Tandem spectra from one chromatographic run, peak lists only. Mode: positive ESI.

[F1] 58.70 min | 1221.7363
Main peaks [> 20 %]: 499.245; 555.308 | Other peaks [≤ 20 %]: 443.181; 611.371

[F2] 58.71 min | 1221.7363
Main peaks [> 20 %]: 499.305; 555.356; 611.404

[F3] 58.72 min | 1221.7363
Main peaks [> 20 %]: 499.292; 555.331; 611.384

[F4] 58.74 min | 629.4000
Main peaks [> 20 %]: 341.389; 342.363; 377.334; 461.540; 594.687; 611.629; 612.645 | Other peaks [≤ 20 %]: 348.407; 404.464; 475.507

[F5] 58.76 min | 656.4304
Main peaks [> 20 %]: 499.245; 555.308; 611.371 | Other peaks [≤ 20 %]: 443.181

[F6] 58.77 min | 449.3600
Main peaks [> 20 %]: 95.086; 97.102; 109.102; 123.119; 137.133; 149.024; 260.976; 393.070; 431.428; 443.165

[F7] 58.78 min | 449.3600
Main peaks [> 20 %]: 85.103; 141.091; 142.090; 289.098; 290.136; 291.138; 308.173; 309.172; 430.473; 431.436

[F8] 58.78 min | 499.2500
Main peaks [> 20 %]: 387.119; 443.182; 499.246 | Other peaks [≤ 20 %]: 367.150; 388.122; 444.186

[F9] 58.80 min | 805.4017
Main peaks [> 20 %]: 116.969; 184.075; 195.038 | Other peaks [≤ 20 %]: 185.079

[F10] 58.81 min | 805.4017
Main peaks [> 20 %]: 184.035; 195.010 | Other peaks [≤ 20 %]: 435.426; 787.613

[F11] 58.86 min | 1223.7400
Main peaks [> 20 %]: 499.245; 500.248; 501.250; 555.306; 556.310 | Other peaks [≤ 20 %]: 368.354; 557.316; 557.666; 612.373; 1071.250

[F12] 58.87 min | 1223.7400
Main peaks [> 20 %]: 499.323; 500.281; 555.331; 556.384; 611.437; 612.457; 613.438 | Other peaks [≤ 20 %]: 501.261; 557.378

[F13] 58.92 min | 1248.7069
Main peaks [> 20 %]: 388.327; 627.432; 634.349; 646.607; 884.726; 1175.700; 1177.356; 1192.567; 1199.138; 1230.766

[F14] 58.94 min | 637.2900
Main peaks [> 20 %]: 449.141; 581.265 | Other peaks [≤ 20 %]: 369.174; 371.017; 393.089; 525.249

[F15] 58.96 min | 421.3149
Main peaks [> 20 %]: 156.109; 365.208; 385.416; 403.398 | Other peaks [≤ 20 %]: 157.148; 386.451; 402.438; 404.343

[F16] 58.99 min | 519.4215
Main peaks [> 20 %]: 254.266; 447.494; 501.519 | Other peaks [≤ 20 %]: 255.253; 483.558; 500.665; 502.533

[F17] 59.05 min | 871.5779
Main peaks [> 20 %]: 611.549 | Other peaks [≤ 20 %]: 815.421; 839.501; 853.625

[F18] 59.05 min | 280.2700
Main peaks [> 20 %]: 95.087; 109.102; 123.118; 245.229; 263.240; 280.267 | Other peaks [≤ 20 %]: 97.102; 114.093; 128.108; 149.134

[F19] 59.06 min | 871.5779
Main peaks [> 20 %]: 611.606 | Other peaks [≤ 20 %]: 585.392; 815.458; 839.515; 853.477

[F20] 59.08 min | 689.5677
Main peaks [> 20 %]: 184.046 | Other peaks [≤ 20 %]: 671.585

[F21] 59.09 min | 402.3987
Main peaks [> 20 %]: 100.998; 120.022; 129.117; 148.925; 196.006; 209.038; 283.266; 316.194; 346.047; 347.043

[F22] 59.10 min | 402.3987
Main peaks [> 20 %]: 248.210; 252.103; 261.133; 269.962; 283.235; 346.272; 347.011; 384.348; 385.451 | Other peaks [≤ 20 %]: 370.456

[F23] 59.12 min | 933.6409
Main peaks [> 20 %]: 877.600; 915.582; 933.638 | Other peaks [≤ 20 %]: 651.539; 673.548; 715.332; 821.492; 873.879; 898.659; 916.576

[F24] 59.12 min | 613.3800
Main peaks [> 20 %]: 500.248; 501.251; 557.314; 613.378 | Other peaks [≤ 20 %]: 499.242; 556.310

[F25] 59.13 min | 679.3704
Main peaks [> 20 %]: 184.075; 549.318; 605.380 | Other peaks [≤ 20 %]: 185.079; 493.254; 495.269; 511.268; 567.321; 661.443; 679.375

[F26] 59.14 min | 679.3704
Main peaks [> 20 %]: 623.373; 661.445 | Other peaks [≤ 20 %]: 184.015; 309.342; 567.404; 605.520; 607.576; 662.520

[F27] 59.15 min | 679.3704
Main peaks [> 20 %]: 623.539; 661.467 | Other peaks [≤ 20 %]: 184.066; 567.353; 605.386; 607.394; 662.531

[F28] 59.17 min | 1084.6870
Main peaks [> 20 %]: 1011.586; 1067.713 | Other peaks [≤ 20 %]: 473.438; 657.521; 742.595; 785.642; 1028.605; 1029.681; 1044.944; 1066.706

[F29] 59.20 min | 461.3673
Main peaks [> 20 %]: 85.116; 99.098; 141.088; 155.114; 289.102; 303.140; 307.206; 321.208 | Other peaks [≤ 20 %]: 149.003; 443.461

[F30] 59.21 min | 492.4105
Main peaks [> 20 %]: 228.234; 282.282 | Other peaks [≤ 20 %]: 95.086; 97.102; 111.118; 135.119; 247.245; 265.256; 474.444; 492.410

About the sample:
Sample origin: Mus musculus
MS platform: LTQ Orbitrap Velos
Preparation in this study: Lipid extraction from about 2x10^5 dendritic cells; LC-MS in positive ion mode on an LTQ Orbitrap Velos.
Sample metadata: treatment: untreated; time: 0 h; material: dendritic cells; method: lipidomics, positive mode, LTQ Orbitrap Velos
Title: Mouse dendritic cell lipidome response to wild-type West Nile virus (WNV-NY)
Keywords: omics, proteomics, West Nile virus
Repository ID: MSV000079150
